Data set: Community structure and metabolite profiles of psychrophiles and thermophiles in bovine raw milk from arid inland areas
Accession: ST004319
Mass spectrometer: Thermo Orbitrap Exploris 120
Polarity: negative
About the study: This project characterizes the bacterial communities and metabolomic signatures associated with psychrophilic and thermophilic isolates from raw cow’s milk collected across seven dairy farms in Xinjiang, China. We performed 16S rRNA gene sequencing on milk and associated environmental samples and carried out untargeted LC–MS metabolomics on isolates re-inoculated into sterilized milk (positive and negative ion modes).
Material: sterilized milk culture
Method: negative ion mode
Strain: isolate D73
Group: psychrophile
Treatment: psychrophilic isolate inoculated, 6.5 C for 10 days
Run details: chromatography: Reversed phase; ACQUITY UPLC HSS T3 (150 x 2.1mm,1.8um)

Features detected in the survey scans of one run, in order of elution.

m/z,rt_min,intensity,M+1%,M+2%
876.5050,7.06,2.0e5,-,-
725.4935,7.06,1.8e5,-,-
519.2550,7.06,1.7e5,-,-
897.5638,7.06,1.5e5,-,-
716.1596,7.06,1.4e5,-,-
683.5065,7.06,1.4e5,-,-
632.1709,7.06,1.3e5,-,-
698.5952,7.06,1.3e5,-,-
486.8819,7.06,1.3e5,-,-
648.4686,7.07,1.9e5,-,-
812.3412,7.07,1.4e5,-,-
733.3620,7.07,1.2e5,-,-
716.5990,7.07,1.7e5,-,-
788.5487,7.07,9.7e4,-,-
633.4919,7.08,2.0e5,-,-
373.2600,7.08,1.7e5,-,-
563.3806,7.08,1.5e5,-,-
327.1125,7.08,1.4e5,-,-
462.0987,7.08,1.3e5,-,-
509.1703,7.08,1.1e5,-,-
483.2801,7.08,1.0e5,-,-
952.5159,7.08,1.3e5,-,-
597.1335,7.09,1.9e5,-,-
663.4784,7.09,1.7e5,-,-
704.5211,7.09,1.6e5,-,-
986.7578,7.09,1.5e5,-,-
549.3565,7.09,1.4e5,-,-
974.1341,7.09,1.3e5,-,-
891.1729,7.09,1.3e5,-,-
347.0113,7.09,1.3e5,-,-
903.5908,7.09,1.3e5,-,-
847.6507,7.09,1.2e5,-,-
715.1289,7.09,1.8e5,-,-
220.1471,7.09,1.7e5,-,-
955.7225,7.09,1.4e5,-,-
704.3878,7.09,1.2e5,-,-
771.3911,7.09,1.2e5,-,-
882.7215,7.09,1.1e5,-,-
769.5718,7.10,1.7e5,-,-
575.1096,7.10,1.6e5,-,-
957.5303,7.10,1.4e5,-,-
757.5726,7.11,1.9e5,-,-
474.3761,7.11,1.3e5,-,-
670.4549,7.11,1.8e5,-,-
628.4618,7.11,1.6e5,-,-
662.2785,7.11,1.2e5,-,-
740.6423,7.12,1.7e5,-,-
382.3772,7.12,1.4e5,-,-
239.0672,7.12,1.0e5,-,-
951.5135,7.12,1.9e5,-,-
717.4720,7.12,1.9e5,-,-
676.5007,7.12,1.6e5,-,-
853.1837,7.12,1.6e5,-,-
579.1438,7.12,1.5e5,-,-
520.1781,7.12,1.4e5,-,-
405.0893,7.12,1.3e5,-,-
643.3766,7.12,1.2e5,-,-
930.5529,7.12,1.1e5,-,-
648.0925,7.12,1.0e5,-,-
731.4751,7.13,1.9e5,-,-
483.3286,7.13,1.8e5,-,-
958.7436,7.13,1.8e5,-,-
712.4877,7.13,1.6e5,-,-
225.0618,7.13,1.6e5,-,-
789.1715,7.13,1.5e5,-,-
643.5716,7.13,1.4e5,-,-
956.5339,7.13,1.4e5,-,-
587.2574,7.13,1.4e5,-,-
745.3918,7.13,1.4e5,-,-
269.2125,7.13,1.4e5,-,-
622.1919,7.13,1.3e5,-,-
956.7258,7.13,1.2e5,-,-
716.1592,7.13,1.2e5,-,-
130.0875,7.13,1.2e5,-,-
703.4931,7.13,1.1e5,-,-
787.3992,7.14,1.8e5,-,-
621.2733,7.14,1.3e5,-,-
616.5432,7.14,1.1e5,-,-
724.6110,7.14,1.6e5,-,-
885.6862,7.14,1.5e5,-,-
810.6145,7.14,1.5e5,-,-
695.4997,7.14,1.4e5,-,-
742.6199,7.14,1.3e5,-,-
256.2366,7.14,1.3e5,-,-
719.3554,7.14,1.1e5,-,-
559.4586,7.14,1.1e5,-,-
846.6571,7.15,1.7e5,-,-
705.5033,7.15,1.7e5,-,-
796.5954,7.15,9.9e4,-,-
808.6253,7.16,1.6e5,-,-
833.4318,7.16,1.4e5,-,-
729.3080,7.16,1.4e5,-,-
703.5284,7.16,1.2e5,-,-
827.1624,7.16,1.0e5,-,-
339.2907,7.16,2.0e5,-,-
836.3320,7.16,1.7e5,-,-
714.1308,7.16,1.7e5,-,-
497.0752,7.16,1.7e5,-,-
620.2774,7.16,1.4e5,-,-
213.9640,7.16,1.4e5,-,-
627.5405,7.16,1.4e5,-,-
588.5113,7.16,1.4e5,-,-
437.4367,7.16,1.2e5,-,-
187.0978,7.17,1.9e5,-,-
910.5832,7.17,1.9e5,-,-
983.7333,7.17,1.6e5,-,-
508.3506,7.17,1.5e5,-,-
981.5103,7.17,1.3e5,-,-
943.5679,7.17,1.5e5,-,-
754.3715,7.17,1.3e5,-,-
369.1444,7.17,1.0e5,-,-
779.2125,7.18,1.4e5,-,-
585.2988,7.18,1.2e5,-,-
728.5285,7.18,1.2e5,-,-
611.1615,7.18,1.2e5,-,-
641.2000,7.18,1.2e5,-,-
859.6274,7.18,1.1e5,-,-
815.4999,7.18,1.7e5,-,-
462.0987,7.18,1.6e5,-,-
870.5628,7.18,1.5e5,-,-
906.5442,7.18,1.4e5,-,-
807.5417,7.18,1.4e5,-,-
382.3773,7.19,1.8e5,-,-
284.2679,7.19,1.6e5,-,-
593.4344,7.19,1.6e5,-,-
778.3932,7.19,1.3e5,-,-
895.2984,7.19,1.1e5,-,-
555.3368,7.20,1.9e5,-,-
716.5997,7.20,1.6e5,-,-
449.2949,7.20,1.8e5,-,-
633.3493,7.20,1.8e5,-,-
311.2959,7.20,1.4e5,-,-
485.3969,7.20,1.4e5,-,-
738.5076,7.20,1.3e5,-,-
897.5630,7.20,1.3e5,79,-
620.2775,7.20,1.2e5,-,-
976.7386,7.20,1.1e5,-,-
886.5536,7.20,1.8e5,-,-
713.6500,7.20,1.4e5,-,-
771.5202,7.20,1.3e5,-,-
775.5466,7.20,1.3e5,-,-
327.1123,7.20,1.3e5,-,-
100.9612,7.20,1.2e5,-,-
459.3515,7.21,1.8e5,-,-
680.4908,7.21,1.6e5,-,-
520.1778,7.21,1.4e5,-,-
931.7825,7.21,1.1e5,-,-
397.2023,7.21,1.5e5,-,-
777.3623,7.22,9.7e4,-,-
116.9362,7.22,1.6e5,-,-
398.3282,7.22,1.3e5,-,-
529.1807,7.23,1.6e5,-,-
882.7228,7.23,1.3e5,-,-
475.2498,7.23,1.3e5,-,-
796.5413,7.23,1.1e5,-,-
384.3567,7.23,1.7e5,-,-
134.8655,7.23,1.5e5,-,-
227.2020,7.23,1.5e5,-,-
698.3870,7.23,1.5e5,-,-
399.2758,7.24,1.9e5,-,-
535.3833,7.24,1.9e5,-,-
533.1202,7.24,1.8e5,-,-
653.0696,7.24,1.7e5,-,-
464.1270,7.24,1.4e5,-,-
294.8316,7.24,1.4e5,-,-
125.9291,7.24,1.4e5,-,-
719.3545,7.24,1.4e5,-,-
160.9357,7.24,1.3e5,-,-
356.3255,7.24,1.1e5,-,-
331.2680,7.24,1.3e5,-,-
745.3916,7.24,1.2e5,-,-
957.5321,7.24,1.2e5,-,-
942.7837,7.25,1.2e5,-,-
789.1712,7.25,1.0e5,-,-
885.6873,7.25,1.0e5,-,-
409.2208,7.25,1.0e5,-,-
782.0964,7.26,1.4e5,-,-
605.4789,7.26,1.9e5,-,-
982.2049,7.26,1.5e5,-,-
784.5950,7.26,1.2e5,-,-
447.0838,7.26,1.1e5,-,-
649.3155,7.27,1.8e5,-,-
662.1438,7.27,1.7e5,-,-
910.1223,7.27,1.6e5,-,-
906.5424,7.27,1.3e5,-,-
464.8686,7.27,1.2e5,-,-
838.1919,7.27,1.9e5,-,-
725.1590,7.27,1.9e5,-,-
487.8868,7.27,1.7e5,-,-
696.4692,7.27,1.6e5,-,-
822.3702,7.27,1.5e5,-,-
827.1611,7.27,1.3e5,-,-
943.5689,7.27,1.2e5,87,-
933.7312,7.27,1.1e5,-,-
865.5908,7.28,1.9e5,-,-
384.3566,7.28,1.7e5,-,-
225.0618,7.28,1.7e5,-,-
701.5150,7.28,1.6e5,-,-
785.5442,7.28,1.6e5,-,-
294.1797,7.28,1.4e5,-,-
727.5299,7.28,1.4e5,-,-
710.1679,7.28,1.4e5,-,-
648.4697,7.28,1.9e5,-,-
622.1915,7.28,1.4e5,-,-
161.9139,7.28,1.0e5,-,-
773.0981,7.29,1.9e5,-,-
886.5523,7.29,1.5e5,-,-
961.6064,7.29,1.5e5,-,-
764.5806,7.29,1.2e5,-,-
411.3846,7.30,1.2e5,-,-
545.4059,7.30,2.0e5,-,-
485.3282,7.30,1.6e5,-,-
568.4957,7.30,1.4e5,-,-
846.1085,7.30,1.4e5,-,-
265.2176,7.31,1.8e5,-,-
726.5452,7.31,1.2e5,-,-
701.6133,7.31,1.8e5,-,-
437.2764,7.31,1.8e5,-,-
705.5022,7.31,1.7e5,-,-
778.3923,7.31,1.5e5,-,-
722.2465,7.31,1.4e5,-,-
669.4886,7.31,1.4e5,-,-
912.7031,7.31,1.3e5,-,-
462.0987,7.31,1.3e5,-,-
100.9612,7.31,1.3e5,-,-
763.1465,7.31,1.3e5,-,-
716.1592,7.31,1.3e5,-,-
579.0341,7.31,1.1e5,-,-
327.2334,7.32,1.6e5,-,-
907.7026,7.32,1.4e5,-,-
956.7261,7.32,1.4e5,-,-
986.7571,7.32,1.3e5,-,-
239.0667,7.32,1.2e5,-,-
725.1583,7.32,1.7e5,-,-
723.5796,7.33,1.8e5,-,-
715.1298,7.33,1.3e5,-,-
327.1124,7.33,1.0e5,-,-
445.2038,7.33,9.8e4,-,-
870.5625,7.33,1.8e5,-,-
910.1219,7.33,1.7e5,-,-
783.5933,7.33,1.4e5,-,-
455.2324,7.33,1.3e5,-,-
696.4690,7.33,1.3e5,-,-
482.3336,7.34,1.7e5,-,-
349.2417,7.34,1.7e5,-,-
903.5261,7.34,1.5e5,-,-
115.9209,7.34,1.2e5,-,-
632.1710,7.34,1.7e5,-,-
626.4831,7.34,1.6e5,-,-
406.3072,7.34,1.1e5,-,-
662.2776,7.34,9.6e4,-,-
215.8597,7.35,1.2e5,-,-
817.3216,7.35,1.1e5,-,-
872.6712,7.35,1.4e5,-,-
405.0894,7.35,1.1e5,-,-
705.5037,7.36,1.7e5,-,-
588.3281,7.36,1.5e5,-,-
640.2023,7.36,1.5e5,-,-
535.2778,7.36,1.3e5,-,-
832.6610,7.36,1.2e5,-,-
710.1675,7.36,1.1e5,-,-
700.4937,7.36,1.1e5,-,-
524.3339,7.37,1.6e5,-,-
746.5979,7.37,1.6e5,-,-
447.0839,7.37,1.2e5,-,-
734.6077,7.37,1.1e5,-,-
640.2797,7.37,1.1e5,-,-
713.6138,7.37,1.7e5,-,-
643.3777,7.37,1.3e5,-,-
579.1437,7.37,1.2e5,-,-
837.3293,7.37,1.0e5,-,-
793.2839,7.38,1.4e5,-,-
698.3873,7.38,1.6e5,-,-
701.3439,7.39,1.2e5,-,-
823.3704,7.39,1.1e5,-,-
725.1588,7.40,1.7e5,-,-
902.2051,7.40,1.5e5,-,-
716.1594,7.40,1.1e5,-,-
353.1742,7.40,1.1e5,-,-
657.1931,7.40,9.8e4,-,-
397.3691,7.40,9.5e4,-,-
467.2145,7.40,1.9e5,-,-
601.4716,7.40,1.8e5,-,-
777.3624,7.40,1.5e5,-,-
483.2792,7.40,1.5e5,-,-
983.7326,7.40,1.5e5,-,-
611.4097,7.40,1.4e5,-,-
622.1918,7.40,1.3e5,-,-
697.2525,7.40,1.2e5,-,-
631.3481,7.40,1.2e5,-,-
520.1776,7.40,1.1e5,-,-
628.4265,7.41,1.9e5,-,-
838.1918,7.41,1.7e5,-,-
930.7046,7.41,1.6e5,-,-
754.3709,7.41,1.5e5,-,-
769.5713,7.41,1.4e5,-,-
160.9357,7.41,1.6e5,-,-
112.9858,7.41,1.4e5,-,-
649.3152,7.42,1.7e5,-,-
966.2174,7.42,1.6e5,-,-
236.8174,7.42,1.5e5,-,-
834.6533,7.42,1.3e5,-,-
986.7577,7.42,1.0e5,-,-
740.6422,7.42,1.7e5,-,-
134.8655,7.42,1.7e5,-,-
912.7022,7.42,1.7e5,-,-
943.5682,7.42,1.6e5,-,-
947.4176,7.42,1.6e5,-,-
449.8633,7.42,1.5e5,-,-
482.3332,7.42,1.4e5,-,-
405.2227,7.42,1.3e5,-,-
745.3921,7.42,1.3e5,-,-
469.2633,7.42,1.3e5,-,-
713.6496,7.42,1.1e5,-,-
307.2280,7.43,1.8e5,-,-
714.3095,7.43,1.7e5,-,-
719.3543,7.43,1.5e5,-,-
343.8859,7.43,1.4e5,-,-
724.6109,7.43,1.1e5,-,-
546.4286,7.43,1.9e5,-,-
656.4943,7.43,1.5e5,-,-
870.5591,7.43,1.5e5,-,-
100.9611,7.43,1.4e5,-,-
774.1797,7.43,1.4e5,-,-
646.1545,7.43,1.3e5,-,-
789.1715,7.43,1.1e5,-,-
888.6931,7.43,1.6e5,-,-
766.4702,7.43,1.5e5,-,-
502.3899,7.43,1.2e5,-,-
464.8682,7.43,1.2e5,-,-
635.1237,7.44,1.4e5,-,-
497.0745,7.44,1.3e5,-,-
327.1123,7.44,1.4e5,-,-
817.3233,7.44,1.2e5,-,-
640.2795,7.44,1.2e5,-,-
716.5983,7.44,1.1e5,-,-
163.1081,7.45,1.9e5,-,-
631.3485,7.45,1.3e5,-,-
682.5121,7.45,1.3e5,-,-
763.1472,7.45,1.6e5,-,-
579.0348,7.45,1.3e5,-,-
699.5793,7.46,1.4e5,-,-
712.5365,7.46,1.0e5,-,-
699.1349,7.46,1.0e5,-,-
709.3258,7.47,1.6e5,-,-
